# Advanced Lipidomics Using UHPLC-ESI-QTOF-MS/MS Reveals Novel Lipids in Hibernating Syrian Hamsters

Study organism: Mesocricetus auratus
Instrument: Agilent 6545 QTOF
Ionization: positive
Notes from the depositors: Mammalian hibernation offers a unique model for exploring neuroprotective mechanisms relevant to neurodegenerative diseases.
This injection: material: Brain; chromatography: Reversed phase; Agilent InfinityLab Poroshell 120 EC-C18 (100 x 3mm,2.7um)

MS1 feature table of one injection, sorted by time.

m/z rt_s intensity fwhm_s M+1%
327.080 41 2.6e4 2 13
631.171 41 2.2e4 2 21
305.098 41 1.6e4 4 11
363.151 41 3.5e3 2 -
234.097 41 1.4e4 3 -
248.112 42 4.6e3 3 -
130.050 43 8.8e4 5 5
148.060 43 3.5e4 5 -
102.055 43 1.4e4 5 -
160.133 43 1.2e4 6 -
104.071 43 7.4e3 4 -
147.077 43 5.6e3 6 -
134.045 43 2.9e3 5 -
126.023 45 1.2e4 4 -
476.309 45 6.5e3 6 -
520.334 45 4.9e3 6 -
564.361 45 3.1e3 4 -
104.109 46 2.7e6 5 5
134.118 46 4.0e4 5 -
137.046 46 7.6e3 7 -
365.159 46 7.5e3 6 -
102.092 46 5.4e3 5 -
321.132 46 5.4e3 4 -
432.281 46 5.3e3 4 -
388.256 46 4.3e3 6 -
156.043 46 4.2e3 5 -
114.067 46 4.1e3 7 -
136.941 46 3.2e3 3 -
116.071 46 3.1e3 6 -
222.989 46 2.5e3 4 -
344.229 46 2.3e3 3 -
174.130 47 2.3e3 3 -
123.056 48 3.6e3 3 -
120.081 48 4.3e3 4 12
202.181 49 7.7e3 3 12
216.160 49 5.3e3 3 18
325.188 49 2.5e3 4 20
329.102 49 2.4e3 3 18
242.151 49 2.4e3 3 -
349.200 49 2.3e3 7 22
363.143 49 2.5e3 2 -
331.118 51 1.9e4 3 14
293.162 51 1.5e4 3 17
351.214 51 1.3e4 3 22
203.140 51 3.7e3 2 -
247.165 51 2.5e3 3 -
270.181 51 2.3e3 3 -
148.097 51 3.1e3 117 -
215.139 52 1.1e4 4 -
217.155 53 1.5e4 3 10
303.192 53 3.6e3 4 -
271.165 53 3.2e3 4 17
174.149 53 3.1e3 3 -
244.190 53 2.6e3 4 -
156.138 53 2.6e3 6 -
184.073 53 1.2e4 18 7
231.170 56 1.1e4 5 13
284.197 56 3.6e3 5 26
279.232 56 2.3e3 9 23
295.226 58 2.9e3 9 -
369.274 58 2.6e3 6 35
311.222 58 2.4e3 8 -
245.186 60 7.8e3 2 15
387.285 60 3.0e3 11 -
293.211 60 2.8e3 7 28
175.119 61 1.6e4 30 -
357.275 63 4.5e3 4 22
384.310 64 3.1e3 4 -
473.266 65 5.2e5 3 25
415.212 65 6.5e4 3 24
432.238 65 2.7e4 3 22
119.090 65 8.8e3 163 11
489.296 65 3.5e3 3 33
259.201 66 3.1e3 3 14
387.285 69 7.2e3 5 26
373.269 69 3.0e3 12 -
371.290 70 1.5e4 4 23
295.226 70 3.6e3 8 -
369.275 71 5.1e3 3 23
554.345 73 3.8e3 9 -
478.293 74 4.4e3 4 30
353.280 74 2.8e3 6 27
538.350 74 5.6e3 5 30
512.298 74 3.2e3 5 28
494.288 74 4.1e3 5 30
536.334 74 3.0e3 7 34
304.300 76 2.4e3 6 23
371.290 78 1.1e4 4 23
391.270 81 5.5e3 3 25
449.323 81 3.4e3 3 30
251.237 82 3.1e3 3 27
183.138 82 3.2e3 3 13
297.243 83 2.0e4 4 16
319.224 83 8.4e3 4 22
335.198 83 2.4e3 5 27
279.232 83 1.5e4 3 21
355.296 83 1.5e4 4 24
362.290 86 2.3e3 7 22
225.131 87 3.5e3 163 -
385.306 88 4.4e3 6 29
227.175 88 3.3e3 158 -
417.286 88 7.6e3 4 30
475.339 89 6.0e3 4 -
244.263 90 5.7e3 5 21
128.107 90 2.4e3 385 -
224.128 91 2.2e4 162 -
453.343 94 2.5e3 176 -
340.259 95 4.1e3 194 -
118.086 97 1.4e5 210 -
596.356 99 3.8e3 3 -
597.354 99 2.8e3 4 30
304.285 99 8.1e3 5 21
610.371 100 2.3e3 3 31
684.407 101 2.4e3 3 36
429.332 101 2.9e3 5 26
431.348 104 7.7e3 4 26
355.285 104 2.8e3 9 28
415.321 108 3.0e3 4 -
491.384 108 1.3e4 3 30
397.309 108 3.8e3 3 -
455.313 108 2.8e3 3 34
596.356 109 1.7e4 4 28
433.331 111 6.4e3 4 27
222.112 112 1.2e4 162 -
473.324 112 2.4e3 4 34
610.372 112 3.2e4 4 28
632.353 112 2.5e3 4 31
668.423 112 2.4e3 3 36
267.231 112 2.3e3 17 -
431.348 115 3.7e3 4 -
419.301 116 6.2e3 4 36
477.354 116 4.8e3 4 33
652.417 116 4.2e3 4 39
121.051 117 2.7e3 143 -
142.123 117 2.6e3 387 -
494.324 118 3.2e3 4 36
554.309 119 6.6e3 4 29
568.324 119 3.5e3 4 31
638.402 120 5.5e3 4 31
315.264 121 2.5e4 4 18
431.348 121 5.0e3 4 27
636.387 122 2.8e3 5 39
194.118 123 3.0e3 164 -
666.434 124 5.6e3 4 37
491.384 125 7.3e3 4 33
288.290 126 4.2e4 4 17
652.418 126 1.4e4 4 31
407.301 129 6.8e3 4 30
433.329 129 4.3e3 5 -
465.355 129 1.1e4 4 27
342.300 132 3.0e4 4 22
272.295 132 3.2e3 6 24
626.330 132 7.1e3 5 29
666.434 133 1.7e4 4 36
341.280 135 2.6e4 7 -
342.289 135 4.5e3 3 -
922.010 139 1.2e4 494 -
433.317 140 6.3e3 6 32
459.344 140 2.9e3 6 33
491.371 141 1.0e4 6 33
680.449 142 3.5e3 4 39
473.374 142 1.1e4 4 35
415.321 142 4.0e3 5 35
407.256 144 7.3e3 3 23
368.316 144 2.7e4 6 23
483.319 144 9.4e3 3 25
625.383 144 2.7e3 4 40
400.342 144 8.9e3 4 27
505.399 145 4.3e3 4 34
496.340 145 5.8e4 3 23
332.317 145 2.6e3 6 33
518.321 145 2.9e3 4 26
509.335 145 2.8e3 4 34
329.280 150 7.5e4 4 16
446.358 150 2.6e3 4 33
288.290 151 4.3e4 4 16
454.292 151 5.5e3 4 24
694.465 153 3.5e3 4 35
580.361 153 9.9e3 4 34
594.376 154 1.3e4 5 30
509.335 154 5.8e3 4 32
433.272 154 2.8e3 4 -
412.389 155 4.4e3 3 27
426.358 156 4.6e3 5 -
522.356 156 2.8e4 4 29
104.107 157 4.5e3 4 9
428.384 157 2.9e3 7 34
496.341 157 3.1e5 3 22
554.393 157 2.4e4 3 24
518.322 157 2.1e4 3 22
538.314 157 2.4e3 4 29
624.387 158 1.1e4 4 36
638.403 161 1.7e4 4 32
696.455 162 2.5e3 4 48
410.374 162 5.2e3 4 30
502.290 162 5.1e3 4 35
480.309 162 3.4e4 4 22
454.293 162 1.5e4 4 24
476.275 162 2.7e3 4 19
355.296 164 8.6e4 6 19
